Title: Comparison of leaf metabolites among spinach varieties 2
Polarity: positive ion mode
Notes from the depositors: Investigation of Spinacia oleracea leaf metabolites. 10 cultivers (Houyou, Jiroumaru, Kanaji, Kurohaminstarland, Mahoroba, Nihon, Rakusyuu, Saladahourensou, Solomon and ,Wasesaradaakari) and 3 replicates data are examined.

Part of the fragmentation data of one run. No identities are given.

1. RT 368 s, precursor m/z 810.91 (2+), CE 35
strong (>30%): 680.01 736.33 736.96
medium (5-30%): 666.16 680.96 722.43 723.23 787.99 789.07 793.62 1065.47 1164.52 1165.39 1221.68

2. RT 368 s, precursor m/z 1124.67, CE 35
strong (>30%): 1065.82 1066.70
medium (5-30%): 995.71 1105.80 1106.77
weak (<5%): 994.60 1038.61 1096.64

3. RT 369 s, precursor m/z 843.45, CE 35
strong (>30%): 717.39 722.91 826.98
medium (5-30%): 680.23

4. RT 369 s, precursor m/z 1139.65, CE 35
strong (>30%): 1081.62 1121.61
weak (<5%): 1010.69 1111.56

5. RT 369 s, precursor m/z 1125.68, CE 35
strong (>30%): 1066.73 1067.66
medium (5-30%): 995.65 996.66 1066.00 1106.66 1107.71
weak (<5%): 864.45 1038.64 1039.68 1097.67

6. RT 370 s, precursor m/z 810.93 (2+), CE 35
strong (>30%): 679.83 680.54 722.79 736.34 737.12 788.20
medium (5-30%): 666.09 727.80 793.21 1065.51 1164.51 1165.49 1221.65 1222.58

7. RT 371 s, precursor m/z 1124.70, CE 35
strong (>30%): 1066.59
medium (5-30%): 1038.59 1106.49
weak (<5%): 995.60 1107.16

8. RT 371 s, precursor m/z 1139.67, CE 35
strong (>30%): 1081.69 1121.60
weak (<5%): 1082.73

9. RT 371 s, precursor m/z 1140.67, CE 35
strong (>30%): 1082.71 1122.75
medium (5-30%): 1054.46 1081.94 1121.87
weak (<5%): 554.25 1011.49 1083.66 1112.80

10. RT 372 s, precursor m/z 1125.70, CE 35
strong (>30%): 1040.11

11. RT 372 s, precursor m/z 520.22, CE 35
strong (>30%): 255.00
medium (5-30%): 163.00 416.55 417.19
weak (<5%): 324.67

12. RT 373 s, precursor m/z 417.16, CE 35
strong (>30%): 255.04
medium (5-30%): 162.90
weak (<5%): 254.36 324.87

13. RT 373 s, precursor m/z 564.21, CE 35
strong (>30%): 255.03 416.79
weak (<5%): 162.84

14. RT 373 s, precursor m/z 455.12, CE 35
strong (>30%): 293.16
medium (5-30%): 261.05 418.92

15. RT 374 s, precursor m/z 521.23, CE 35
strong (>30%): 255.09 256.13 417.94
medium (5-30%): 163.18 253.89 359.18

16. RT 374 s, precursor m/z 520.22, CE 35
strong (>30%): 255.02
medium (5-30%): 163.02 324.86 416.86

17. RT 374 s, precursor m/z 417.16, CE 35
strong (>30%): 255.01
medium (5-30%): 163.07 325.07
weak (<5%): 144.87

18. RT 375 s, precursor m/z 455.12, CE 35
strong (>30%): 152.18 292.96

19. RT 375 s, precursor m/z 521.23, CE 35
strong (>30%): 254.91 256.07
medium (5-30%): 163.06 325.86 417.50 418.15 459.54 502.26
weak (<5%): 260.43

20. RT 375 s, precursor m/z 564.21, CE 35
strong (>30%): 255.02 416.86
medium (5-30%): 325.06
weak (<5%): 163.03

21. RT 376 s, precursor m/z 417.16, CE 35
strong (>30%): 255.06
medium (5-30%): 163.08 324.72
weak (<5%): 144.99

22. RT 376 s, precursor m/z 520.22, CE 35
strong (>30%): 255.00
medium (5-30%): 163.14 416.95 457.23
weak (<5%): 237.31 324.78 502.52

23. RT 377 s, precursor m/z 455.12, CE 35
strong (>30%): 293.11
medium (5-30%): 174.74

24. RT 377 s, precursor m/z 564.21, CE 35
strong (>30%): 255.14 416.78
medium (5-30%): 171.13 254.47 324.78
weak (<5%): 163.05 237.25

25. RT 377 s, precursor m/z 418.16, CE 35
strong (>30%): 163.07 255.08 303.24
medium (5-30%): 126.92 132.14 163.97 246.40 256.03 324.63 325.38 343.38 382.25 400.28 401.24

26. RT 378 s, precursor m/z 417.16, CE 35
strong (>30%): 255.17
medium (5-30%): 163.12 254.56 324.85

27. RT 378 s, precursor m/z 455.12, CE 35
strong (>30%): 293.11
medium (5-30%): 229.10 252.26 354.21 411.26

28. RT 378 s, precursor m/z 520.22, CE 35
strong (>30%): 254.98
medium (5-30%): 162.99 225.87 416.97
weak (<5%): 171.25 455.35

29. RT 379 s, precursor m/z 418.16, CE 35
strong (>30%): 163.22 254.95 256.07
medium (5-30%): 164.16 219.15 325.53 327.67 400.19 401.16
weak (<5%): 303.51 304.89 326.22

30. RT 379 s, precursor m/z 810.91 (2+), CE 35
strong (>30%): 680.17 736.69
medium (5-30%): 666.11 722.40 723.07 788.21 793.12 1065.44 1164.52 1165.60 1221.57
weak (<5%): 727.79 793.89 994.38

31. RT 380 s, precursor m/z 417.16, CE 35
strong (>30%): 255.01
medium (5-30%): 163.02 324.87
weak (<5%): 145.04

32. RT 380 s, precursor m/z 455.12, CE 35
strong (>30%): 293.16
medium (5-30%): 261.21 276.34 292.50 354.25 364.87 405.29

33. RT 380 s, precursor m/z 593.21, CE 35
strong (>30%): 177.16 254.99 416.91
medium (5-30%): 381.18 476.98
weak (<5%): 455.07

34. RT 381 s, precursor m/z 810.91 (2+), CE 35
strong (>30%): 680.11 736.29 737.03
medium (5-30%): 666.07 722.63 727.75 787.83 788.43 789.09 793.56 994.41 1065.42 1164.50 1165.55

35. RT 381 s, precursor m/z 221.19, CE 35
strong (>30%): 104.08

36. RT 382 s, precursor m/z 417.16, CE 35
strong (>30%): 254.93
medium (5-30%): 163.06 324.92

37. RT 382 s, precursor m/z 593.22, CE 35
strong (>30%): 177.10 255.03 416.69
medium (5-30%): 476.69
weak (<5%): 381.25

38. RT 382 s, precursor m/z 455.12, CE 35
strong (>30%): 253.24 293.12 353.72
medium (5-30%): 257.02

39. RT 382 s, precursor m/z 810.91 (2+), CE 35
strong (>30%): 680.10 736.57
medium (5-30%): 666.47 680.88 722.32 723.02 737.40 788.18 793.25 801.68 1065.39 1164.51 1165.60 1221.50

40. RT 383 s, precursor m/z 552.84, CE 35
strong (>30%): 324.44 325.39 336.74 390.76 406.24 435.29 491.91 537.41 538.25
medium (5-30%): 377.46 389.65 402.23 439.97 455.19

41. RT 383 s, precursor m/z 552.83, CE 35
strong (>30%): 212.13 377.11 384.14 438.83 495.91 522.25 530.20 542.01
medium (5-30%): 326.38

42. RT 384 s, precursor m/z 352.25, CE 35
strong (>30%): 235.07

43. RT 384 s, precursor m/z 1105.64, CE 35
strong (>30%): 591.01 1046.81

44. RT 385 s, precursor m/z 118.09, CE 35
strong (>30%): 57.99 59.07

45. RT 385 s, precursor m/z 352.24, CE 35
strong (>30%): 235.10

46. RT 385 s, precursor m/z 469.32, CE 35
strong (>30%): 235.11 351.90
medium (5-30%): 351.30

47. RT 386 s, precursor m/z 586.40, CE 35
strong (>30%): 469.00

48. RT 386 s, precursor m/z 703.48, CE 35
strong (>30%): 605.38

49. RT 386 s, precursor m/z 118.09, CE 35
strong (>30%): 58.05 59.13

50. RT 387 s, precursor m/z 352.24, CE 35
strong (>30%): 235.13

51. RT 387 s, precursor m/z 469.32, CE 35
strong (>30%): 235.08 351.99
medium (5-30%): 351.37

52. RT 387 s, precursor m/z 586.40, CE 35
strong (>30%): 468.94
medium (5-30%): 235.28 297.10 303.20 352.10 475.61 568.44

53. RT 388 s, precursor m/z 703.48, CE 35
strong (>30%): 586.10 685.64 686.42

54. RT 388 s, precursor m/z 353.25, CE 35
strong (>30%): 235.11 236.16
medium (5-30%): 156.22 176.94 307.24 308.12 311.32 335.17
weak (<5%): 261.40 263.04 309.22

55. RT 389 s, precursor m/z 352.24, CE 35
strong (>30%): 235.07
weak (<5%): 118.09

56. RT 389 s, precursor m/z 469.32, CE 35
strong (>30%): 351.98
medium (5-30%): 235.11

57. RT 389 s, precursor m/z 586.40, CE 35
strong (>30%): 469.06
medium (5-30%): 224.98 352.20 381.14 458.32 472.03 496.08 529.72

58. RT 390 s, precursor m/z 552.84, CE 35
strong (>30%): 299.11 324.23 325.44 508.35
medium (5-30%): 194.75 245.22 281.36 326.37 377.20 443.25 455.06 486.85 490.81 509.45

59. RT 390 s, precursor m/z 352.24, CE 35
strong (>30%): 235.22
weak (<5%): 118.14

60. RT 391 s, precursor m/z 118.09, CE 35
strong (>30%): 58.10 59.09
medium (5-30%): 90.28

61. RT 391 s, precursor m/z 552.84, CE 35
strong (>30%): 184.93 304.56 324.27 325.38 390.76 423.43 439.50 495.51 527.53 537.41 538.55 543.34
medium (5-30%): 438.43 526.39

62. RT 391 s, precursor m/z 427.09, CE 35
strong (>30%): 298.04

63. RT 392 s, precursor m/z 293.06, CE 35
strong (>30%): 101.04 124.04 237.19 247.43 249.28 275.13 276.33 278.27

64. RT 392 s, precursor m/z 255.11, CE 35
strong (>30%): 93.05 162.96
medium (5-30%): 145.01 171.06 237.05
weak (<5%): 127.01 130.15 219.07

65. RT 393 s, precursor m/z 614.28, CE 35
strong (>30%): 400.59 401.42 465.36 527.33 540.01 547.56 596.71
medium (5-30%): 317.38 338.93 414.90 541.36 551.44 577.41 598.60

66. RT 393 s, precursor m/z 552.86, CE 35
strong (>30%): 324.31 325.16 439.40 451.20 451.88 495.80
medium (5-30%): 182.24 210.28 327.58 440.95 511.38 533.47 541.67 543.21

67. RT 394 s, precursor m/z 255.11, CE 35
strong (>30%): 93.01 162.96
medium (5-30%): 144.95 171.11 237.07
weak (<5%): 219.09

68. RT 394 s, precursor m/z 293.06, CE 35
strong (>30%): 101.14 149.16 160.04 211.36 232.92 236.95 258.06 275.26
medium (5-30%): 130.28 230.10 264.24

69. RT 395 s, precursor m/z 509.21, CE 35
strong (>30%): 255.09
medium (5-30%): 162.92 166.96 416.39 473.07
weak (<5%): 312.12 392.06

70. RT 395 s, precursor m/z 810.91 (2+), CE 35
strong (>30%): 680.06 736.60
medium (5-30%): 666.06 681.00 722.60 737.44 787.87 788.65 793.25 1065.52 1164.54 1165.58 1221.63
weak (<5%): 727.74

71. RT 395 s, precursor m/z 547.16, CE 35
strong (>30%): 278.93 293.04 367.02
medium (5-30%): 205.26 419.14 454.75 519.49

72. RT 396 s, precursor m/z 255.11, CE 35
strong (>30%): 93.09 163.02
medium (5-30%): 144.97 171.12 237.03

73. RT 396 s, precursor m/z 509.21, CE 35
strong (>30%): 255.11 328.25 417.05
medium (5-30%): 163.11 311.27 347.31 363.33
weak (<5%): 170.81 298.42

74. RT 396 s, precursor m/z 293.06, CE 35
strong (>30%): 258.36 264.99 275.09
medium (5-30%): 237.21 261.25

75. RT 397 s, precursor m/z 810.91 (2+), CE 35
strong (>30%): 680.09 736.33 737.02 788.11
medium (5-30%): 666.11 681.01 722.67 793.06 793.71 1065.50 1164.54 1165.55 1221.58 1222.52

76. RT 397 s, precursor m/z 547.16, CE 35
strong (>30%): 243.29 269.10 366.97 371.49 385.10 437.26 502.44 519.48
medium (5-30%): 406.45 415.56 455.45

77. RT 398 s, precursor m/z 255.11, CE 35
strong (>30%): 93.00 162.99
medium (5-30%): 144.87 171.04 237.20
weak (<5%): 130.25 200.86 219.04

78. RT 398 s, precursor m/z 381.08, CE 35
strong (>30%): 201.12 219.10 313.02
medium (5-30%): 311.89

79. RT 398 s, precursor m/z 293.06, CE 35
strong (>30%): 217.23 275.48
medium (5-30%): 101.25 160.20 177.24 207.16 221.06 233.26 248.27 249.05 257.82 274.76 284.08

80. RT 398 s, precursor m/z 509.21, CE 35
strong (>30%): 171.11 255.04
medium (5-30%): 163.07 347.21 376.42 380.95 422.09 481.57

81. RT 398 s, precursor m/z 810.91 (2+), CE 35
strong (>30%): 680.10 736.68
medium (5-30%): 666.07 722.63 788.15 793.30 1065.51 1164.53 1165.58 1221.61
weak (<5%): 727.74 801.71 1066.51 1222.56

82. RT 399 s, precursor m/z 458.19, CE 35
strong (>30%): 145.15 253.02 295.93 307.18 366.82 368.16
medium (5-30%): 278.25

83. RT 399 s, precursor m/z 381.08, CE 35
strong (>30%): 201.06 219.09 312.04 313.09

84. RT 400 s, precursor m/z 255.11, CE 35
strong (>30%): 93.10 163.03
medium (5-30%): 130.30 145.12 171.17 219.13 237.12
weak (<5%): 123.18

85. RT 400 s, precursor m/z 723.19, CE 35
strong (>30%): 219.14 309.67 500.68 648.44

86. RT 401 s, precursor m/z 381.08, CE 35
strong (>30%): 201.07 219.03 311.86 313.06
weak (<5%): 127.09

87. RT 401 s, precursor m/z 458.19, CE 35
strong (>30%): 204.59 295.68 372.91
medium (5-30%): 256.38 277.37 362.13 366.99

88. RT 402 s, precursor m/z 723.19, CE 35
strong (>30%): 461.11

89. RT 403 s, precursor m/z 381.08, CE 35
strong (>30%): 201.08 219.05 311.97 313.00
weak (<5%): 362.90

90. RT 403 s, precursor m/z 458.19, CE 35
strong (>30%): 133.87 368.08
medium (5-30%): 227.18 275.83 278.15 295.13 349.94 394.80 398.38

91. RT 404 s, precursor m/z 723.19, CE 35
strong (>30%): 219.18 270.92 309.62 579.45 665.72 695.66
medium (5-30%): 452.83
